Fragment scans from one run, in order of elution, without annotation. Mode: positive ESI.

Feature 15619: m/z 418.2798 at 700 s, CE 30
50.5458 80
56.2261 73
60.5087 72
85.4561 83
89.8845 85
113.0599 100

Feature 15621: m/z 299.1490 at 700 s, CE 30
59.3854 88
89.8717 88
92.2484 100
97.3670 99
179.1114 99

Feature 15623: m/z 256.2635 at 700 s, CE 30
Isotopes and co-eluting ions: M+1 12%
50.4627 23
51.0385 23
58.3077 26
60.4851 26
71.5157 23
115.5266 29
203.7481 24
256.2645 100

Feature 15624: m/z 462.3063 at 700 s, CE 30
58.9309 83
88.1117 100
149.0986 78
206.0932 84

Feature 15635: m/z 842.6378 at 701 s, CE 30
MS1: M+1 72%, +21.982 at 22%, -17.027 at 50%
117.0249 5
184.0731 100
464.7349 5
659.5064 11

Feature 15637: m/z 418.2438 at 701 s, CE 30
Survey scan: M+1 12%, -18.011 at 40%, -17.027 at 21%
80.5329 95
88.1122 100

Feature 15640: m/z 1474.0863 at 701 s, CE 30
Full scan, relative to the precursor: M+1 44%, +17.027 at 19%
184.0731 100
190.6760 7
213.0607 6
1153.5831 8

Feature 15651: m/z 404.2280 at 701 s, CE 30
52.8055 87
92.2529 95
160.8575 95
208.1233 98
297.7067 100
336.6160 95

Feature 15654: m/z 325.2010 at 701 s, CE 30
54.2169 84
64.8347 81
79.6627 87
88.9945 82
93.3444 92
95.7173 97
123.0803 100
136.8945 89
166.3491 92
206.3742 85

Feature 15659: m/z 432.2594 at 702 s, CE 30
58.9034 31
88.1119 100
141.1837 37
285.1018 37

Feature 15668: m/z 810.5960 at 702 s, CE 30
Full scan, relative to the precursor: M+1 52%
86.0963 4
124.9990 2
184.0732 100
185.0766 13

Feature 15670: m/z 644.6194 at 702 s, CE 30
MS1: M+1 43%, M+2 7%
68.4402 48
74.1637 47
89.0600 76
91.7417 46
133.0863 100
292.3043 45
304.5849 49
312.4034 48

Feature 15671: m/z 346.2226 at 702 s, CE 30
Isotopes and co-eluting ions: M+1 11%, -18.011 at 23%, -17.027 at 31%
60.1829 89
74.6226 84
91.7961 98
145.5839 91
184.3146 100
290.0633 87

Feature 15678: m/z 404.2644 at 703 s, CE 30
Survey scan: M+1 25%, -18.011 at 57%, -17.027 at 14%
82.9952 99
94.0107 94
98.8945 100
105.1308 94
119.9419 94

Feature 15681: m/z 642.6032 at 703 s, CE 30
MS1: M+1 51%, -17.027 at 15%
73.8795 100
82.8974 76
97.1015 80
205.7631 86
236.8169 81

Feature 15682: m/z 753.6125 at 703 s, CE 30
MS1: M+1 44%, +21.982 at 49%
86.0962 3
184.0733 100

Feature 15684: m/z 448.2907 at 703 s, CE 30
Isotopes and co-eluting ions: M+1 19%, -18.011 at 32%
66.0721 53
88.1121 100
371.4583 62
387.3236 62

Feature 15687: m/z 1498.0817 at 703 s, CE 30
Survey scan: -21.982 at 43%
176.7835 15
184.0729 100
899.0917 17

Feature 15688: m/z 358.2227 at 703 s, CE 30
53.6807 80
63.7376 95
64.0336 99
100.6898 91
121.3916 97
172.0477 97
212.4978 97
340.8430 100

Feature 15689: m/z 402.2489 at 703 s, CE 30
50.9082 84
88.1120 100
255.9104 67
325.8915 71

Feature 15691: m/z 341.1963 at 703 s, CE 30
67.8514 92
130.0275 93
208.2243 100
210.3485 88

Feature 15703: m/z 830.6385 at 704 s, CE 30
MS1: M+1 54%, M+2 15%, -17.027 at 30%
146.9815 59
184.0733 86
199.2335 4
242.1142 4
282.8695 4
315.0793 4
341.3077 8
636.4736 4
647.5007 100
648.5066 16
771.4962 23

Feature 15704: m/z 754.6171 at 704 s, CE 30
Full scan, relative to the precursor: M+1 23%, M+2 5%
86.0962 3
184.0733 100
185.0766 13

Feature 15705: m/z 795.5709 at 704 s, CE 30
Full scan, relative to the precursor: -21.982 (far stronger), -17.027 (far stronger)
86.0963 3
184.0734 100

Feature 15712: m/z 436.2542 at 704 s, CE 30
59.5699 49
69.6989 47
71.0855 77
81.3862 53
149.0233 100

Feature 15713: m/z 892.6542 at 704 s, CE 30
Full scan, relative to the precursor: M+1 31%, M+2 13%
106.1354 4
138.1230 4
184.0734 100
749.1848 5
758.8336 4
823.6024 4
834.6027 6

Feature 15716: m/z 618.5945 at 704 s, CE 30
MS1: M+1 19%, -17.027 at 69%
73.0642 90
138.0732 82
280.0248 96
346.6791 100
427.1069 97

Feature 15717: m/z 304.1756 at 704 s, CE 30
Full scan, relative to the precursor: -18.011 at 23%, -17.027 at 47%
77.0747 99
96.1936 88
104.6016 100
260.8568 94

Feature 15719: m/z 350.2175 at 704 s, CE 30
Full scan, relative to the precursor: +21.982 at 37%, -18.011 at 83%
55.1041 88
74.1323 86
76.9375 92
207.4072 91
295.8579 94
304.4670 100

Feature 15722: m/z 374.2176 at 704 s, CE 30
155.8859 96
155.9050 95
223.9340 90
339.3868 100

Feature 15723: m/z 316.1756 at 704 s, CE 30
85.5076 93
129.3890 100
204.7051 96

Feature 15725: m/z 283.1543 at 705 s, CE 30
51.1757 100
277.4702 96

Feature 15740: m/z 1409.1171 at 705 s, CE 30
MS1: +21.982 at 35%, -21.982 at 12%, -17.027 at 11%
173.1995 9
184.0729 100
224.6837 9
782.7365 11

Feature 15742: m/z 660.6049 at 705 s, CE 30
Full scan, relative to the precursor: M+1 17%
161.1274 97
190.2371 99
203.2458 98
260.3154 100

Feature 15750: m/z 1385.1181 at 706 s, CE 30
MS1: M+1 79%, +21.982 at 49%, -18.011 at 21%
154.6766 65
184.0726 100
878.8994 75

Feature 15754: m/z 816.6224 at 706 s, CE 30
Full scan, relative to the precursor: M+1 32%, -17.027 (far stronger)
164.1898 26
184.0738 100
706.7066 29
738.2559 29

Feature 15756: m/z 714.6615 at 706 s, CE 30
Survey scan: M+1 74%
102.1274 100
111.1807 13
246.7163 14
255.5093 12
266.3679 12
274.4259 14
377.7928 12
507.6415 12
563.3950 12

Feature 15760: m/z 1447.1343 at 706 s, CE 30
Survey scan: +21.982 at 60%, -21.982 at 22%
184.0723 100
186.0097 45
543.8693 41

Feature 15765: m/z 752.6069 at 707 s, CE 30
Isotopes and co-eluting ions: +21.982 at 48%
86.0963 3
184.0734 100

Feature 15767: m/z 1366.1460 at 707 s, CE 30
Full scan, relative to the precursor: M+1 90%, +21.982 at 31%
184.0734 100
345.2269 10
650.0831 13
753.6268 16

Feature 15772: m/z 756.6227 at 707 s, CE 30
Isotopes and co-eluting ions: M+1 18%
86.0964 4
184.0732 100
185.0766 34
186.0777 23
187.0807 2
615.5291 3
756.6237 2

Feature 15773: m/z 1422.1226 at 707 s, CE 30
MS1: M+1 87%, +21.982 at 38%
184.0735 100
305.1680 26
626.3510 24
628.9775 26
818.7569 30
955.0202 26
1194.0388 28

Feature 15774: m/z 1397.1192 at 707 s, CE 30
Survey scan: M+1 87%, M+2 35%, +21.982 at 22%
165.6340 33
184.0732 100
302.2971 35
975.4335 35

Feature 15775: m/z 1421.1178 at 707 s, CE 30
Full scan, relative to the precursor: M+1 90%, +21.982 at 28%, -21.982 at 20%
184.0733 100
507.7492 16
591.4850 17
987.4555 17

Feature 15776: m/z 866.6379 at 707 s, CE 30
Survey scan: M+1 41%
99.8206 3
121.7906 3
177.0725 3
184.0732 100
429.9802 3

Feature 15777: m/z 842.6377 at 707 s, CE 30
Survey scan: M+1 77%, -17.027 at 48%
159.0628 7
184.0729 100
352.0955 7
429.2792 9
450.4058 7
592.3679 9
784.5892 8

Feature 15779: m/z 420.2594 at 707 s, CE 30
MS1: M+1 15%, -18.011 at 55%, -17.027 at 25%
59.3459 76
64.6950 89
75.6690 85
101.5951 100
268.1365 85
381.9185 79

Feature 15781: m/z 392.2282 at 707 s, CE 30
88.1118 11
149.0233 100
150.0274 39
167.0334 14
193.8097 9

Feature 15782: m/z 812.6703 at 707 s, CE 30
86.0964 4
124.9999 3
184.0732 100
185.0766 24
186.0777 10

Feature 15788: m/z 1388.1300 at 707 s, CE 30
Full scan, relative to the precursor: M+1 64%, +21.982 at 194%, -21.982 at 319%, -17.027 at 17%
146.9816 56
263.2622 11
264.0564 11
266.8139 10
292.7668 10
570.5493 25
592.5270 76
716.5201 57
775.5930 100
910.3168 12
1271.2142 12

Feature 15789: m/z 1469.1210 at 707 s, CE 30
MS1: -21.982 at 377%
184.0734 100
583.6353 10
665.9986 10
673.5209 32
797.5099 15
856.5880 20

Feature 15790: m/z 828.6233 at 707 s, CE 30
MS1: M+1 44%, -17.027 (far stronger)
105.2693 11
107.7810 11
127.4021 14
170.0580 26
184.0732 26
601.5172 100

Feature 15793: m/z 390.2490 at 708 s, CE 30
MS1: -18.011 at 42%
71.0854 23
149.0232 100
185.2250 13
209.8242 14
370.7440 13

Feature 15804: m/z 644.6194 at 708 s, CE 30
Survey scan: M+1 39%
89.0596 69
119.9431 40
133.0855 100
469.8434 44

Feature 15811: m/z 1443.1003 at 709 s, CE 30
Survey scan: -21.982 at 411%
184.0731 100
647.5018 33
648.5082 23
772.4931 25
831.5751 28

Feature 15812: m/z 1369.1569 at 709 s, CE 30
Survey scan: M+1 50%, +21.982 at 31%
168.7917 35
184.0734 100
269.4172 38
330.1827 34

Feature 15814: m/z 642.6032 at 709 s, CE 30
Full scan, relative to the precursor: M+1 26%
83.1560 82
103.7698 82
166.5127 87
257.9929 100
464.5816 79

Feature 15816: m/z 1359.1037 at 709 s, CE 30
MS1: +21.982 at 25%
184.0733 100
195.9799 56
627.7482 68
707.1070 66

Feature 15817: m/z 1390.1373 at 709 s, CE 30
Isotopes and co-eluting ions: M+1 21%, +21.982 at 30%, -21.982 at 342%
267.8255 78
353.3067 91
637.5172 99
721.2621 98
893.5966 100
1122.5842 92

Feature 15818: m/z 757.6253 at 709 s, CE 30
86.0964 3
184.0732 100
185.0766 17
186.0777 17
187.0813 4

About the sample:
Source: Caenorhabditis elegans
Instrument: Thermo Orbitrap ID-X Tribrid
This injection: material: whole worms (day 1 adults); method: positive mode lipidomics, C18; time: day 1 adult; genotype: wild type; medium: NGM plates with OP50, 51 mM NaCl; sample source: C.Elegans tissue
Study: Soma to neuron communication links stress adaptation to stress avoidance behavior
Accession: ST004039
